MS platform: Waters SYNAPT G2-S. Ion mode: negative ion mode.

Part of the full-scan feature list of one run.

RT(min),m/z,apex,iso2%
4.40,822.783,4.1e2,-
4.43,478.843,5.6e2,-
4.43,376.906,5.6e2,-
4.43,543.821,5.6e2,-
4.43,748.782,5.4e2,-
4.43,452.861,4.4e2,-
4.43,610.809,4.1e2,-
4.44,322.913,1.0e3,-
4.44,328.903,8.9e2,-
4.44,308.892,7.7e2,-
4.44,134.866,6.3e2,-
4.44,210.950,5.8e2,-
4.44,716.295,4.9e2,-
4.44,515.897,4.6e2,-
4.44,160.977,4.6e2,-
4.44,806.783,4.3e2,-
4.44,542.819,4.1e2,-
4.44,690.753,4.0e2,-
4.46,680.795,6.0e2,-
4.46,329.872,5.8e2,-
4.46,248.909,5.6e2,-
4.46,300.902,5.6e2,-
4.46,648.819,5.4e2,-
4.46,224.999,5.1e2,-
4.46,301.127,4.3e2,-
4.48,175.098,7.2e2,-
4.48,87.009,4.3e2,-
4.50,620.996,9.4e2,-
4.50,379.032,6.2e2,-
4.50,398.886,4.6e2,-
4.51,376.886,1.2e3,-
4.51,479.005,9.6e2,-
4.51,634.798,6.4e2,-
4.51,527.180,4.6e2,-
4.53,211.059,1.4e3,-
4.53,143.072,1.2e3,-
4.53,699.160,8.8e2,-
4.53,688.982,6.4e2,-
4.53,273.030,6.3e2,-
4.53,176.930,6.0e2,-
